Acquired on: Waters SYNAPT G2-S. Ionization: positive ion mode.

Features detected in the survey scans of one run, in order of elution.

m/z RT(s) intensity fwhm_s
815.555 795 3.1e2 7
886.718 795 2.7e2 3
658.520 795 2.5e2 4
899.664 795 2.3e2 2
1132.773 795 5.3e2 9
935.724 795 4.2e2 6
716.557 795 3.9e2 4
869.716 795 3.5e2 2
881.684 795 3.1e2 2
817.593 795 2.9e2 2
827.636 795 2.8e2 3
523.487 795 2.3e2 4
557.457 795 2.2e2 4
631.501 795 4.8e2 1
731.442 795 4.2e2 4
443.353 795 3.6e2 5
688.523 795 3.3e2 8
783.576 795 3.2e2 7
781.676 795 2.9e2 2
732.543 795 2.9e2 2
771.579 795 2.8e2 2
324.348 795 2.5e2 6
367.353 795 3.4e2 2
787.609 795 3.3e2 5
241.259 795 2.7e2 3
408.359 795 2.5e2 2
366.161 795 2.3e2 2
956.704 795 2.3e2 1
1157.782 796 3.7e2 5
961.728 796 2.7e2 3
970.714 796 2.6e2 2
744.446 796 2.4e2 2
925.705 796 5.1e2 4
843.589 796 4.4e2 1
622.804 796 3.6e2 7
787.575 796 3.2e2 3
502.684 796 2.5e2 2
794.683 796 4.7e2 2
910.721 796 4.5e2 2
780.667 796 3.8e2 12
987.664 796 3.7e2 2
89.081 796 3.0e2 9
595.324 796 3.0e2 4
942.690 796 3.0e2 2
799.575 796 2.5e2 2
813.613 796 2.3e2 2
405.376 797 4.6e2 4
286.363 797 3.3e2 2
923.688 797 3.1e2 14
642.527 797 3.0e2 2
325.234 797 2.8e2 3
844.610 797 2.4e2 1
284.317 797 2.3e2 3
579.545 797 4.2e2 3
329.339 797 4.0e2 3
967.709 797 3.6e2 2
746.566 797 3.2e2 1
788.602 797 3.0e2 7
928.729 797 2.9e2 2
139.146 797 2.6e2 7
526.445 797 2.6e2 2
313.298 797 2.4e2 1
350.276 797 5.2e2 7
672.531 797 3.9e2 4
946.709 797 3.3e2 5
361.387 797 3.2e2 4
973.691 797 3.1e2 2
957.732 797 3.0e2 2
957.672 797 4.3e2 2
644.503 797 4.0e2 4
341.114 797 3.7e2 3
927.686 797 3.3e2 1
265.275 797 2.7e2 2
943.679 797 2.7e2 1
632.637 798 3.4e2 9
282.302 798 3.3e2 13
881.672 798 3.1e2 5
955.688 798 3.0e2 1
557.458 798 2.7e2 1
817.593 798 2.3e2 1
301.309 798 5.4e2 4
400.395 798 5.1e2 2
599.514 798 4.4e2 5
775.570 798 3.2e2 2
367.356 798 3.2e2 3
421.368 798 3.2e2 2
304.322 798 3.1e2 4
686.550 798 2.6e2 1
887.581 798 2.6e2 2
985.717 798 2.4e2 3
813.550 798 2.3e2 5
955.708 798 4.6e2 1
960.711 798 3.3e2 6
631.497 798 2.9e2 2
745.592 798 2.9e2 2
822.646 798 2.8e2 5
944.704 798 4.7e2 4
761.598 798 4.1e2 6
951.708 798 2.9e2 5
901.702 798 2.6e2 4
942.686 798 2.6e2 3
405.372 798 2.4e2 1
615.510 799 5.4e2 4
149.047 799 4.5e2 2
971.686 799 3.6e2 3
468.394 799 3.6e2 2
465.376 799 2.5e2 2
519.418 799 4.5e2 5
268.287 799 4.5e2 4
784.662 799 4.1e2 18
791.556 799 3.9e2 4
615.504 799 3.1e2 2
505.366 799 2.8e2 4
449.389 799 2.5e2 1
540.462 799 4.4e2 2
787.585 799 3.9e2 8
787.610 799 3.8e2 4
941.673 799 3.4e2 3
482.421 799 2.9e2 5
827.631 799 2.5e2 3
959.707 799 4.9e2 5
913.729 799 4.8e2 5
622.805 799 3.8e2 2
938.742 799 3.4e2 6
264.293 799 2.8e2 2
381.272 799 2.7e2 4
591.508 799 4.6e2 4
619.635 799 4.0e2 4
702.543 799 3.4e2 2
942.724 799 2.8e2 2
808.664 800 4.3e2 5
913.746 800 3.7e2 3
290.108 800 3.3e2 2
1007.689 800 2.7e2 2
523.618 800 2.5e2 2
803.571 800 2.4e2 1
930.708 800 5.0e2 6
957.683 800 3.6e2 5
313.296 800 3.4e2 3
284.318 800 3.3e2 2
899.684 800 3.0e2 3
945.706 800 2.9e2 3
975.700 800 2.4e2 2
126.078 800 2.3e2 2
926.687 800 4.7e2 3
746.562 800 4.1e2 7
937.737 800 4.0e2 12
513.434 800 3.2e2 2
419.333 800 3.1e2 5
171.173 800 2.6e2 7
1158.788 800 2.6e2 2
631.505 800 2.6e2 2
799.601 800 2.3e2 3
586.605 800 2.2e2 2
781.673 800 4.2e2 2
589.493 800 3.7e2 14
731.440 800 3.2e2 3
930.722 800 3.1e2 3
955.671 800 2.6e2 6
730.566 800 2.5e2 3
768.664 801 3.6e2 6
793.664 801 3.5e2 2
790.595 801 3.3e2 3
656.520 801 3.2e2 1
343.317 801 3.2e2 2
370.374 801 3.2e2 2
341.328 801 2.5e2 3
533.435 801 2.5e2 3
926.702 801 4.1e2 7
702.535 801 3.7e2 2
925.667 801 2.9e2 2
936.730 801 2.6e2 2
606.621 801 2.6e2 8
746.571 801 4.4e2 1
441.341 801 4.0e2 3
969.719 801 3.6e2 1
628.508 801 3.4e2 5
907.670 801 2.9e2 2
441.319 801 2.8e2 4
451.382 801 2.7e2 8
843.593 801 2.7e2 3
401.402 801 2.6e2 3
902.706 801 2.5e2 3
833.568 801 3.1e2 2
495.404 801 3.0e2 2
300.313 801 2.8e2 2
497.357 801 2.7e2 5
859.701 801 2.4e2 7
953.709 801 2.3e2 1
621.607 801 2.3e2 6
686.552 801 4.9e2 1
268.287 801 4.5e2 11
325.239 801 3.4e2 4
951.715 801 3.4e2 5
943.692 801 3.1e2 3
993.715 801 2.6e2 3
804.598 801 2.5e2 3
901.711 801 2.3e2 2
297.264 802 5.0e2 4
595.327 802 4.4e2 3
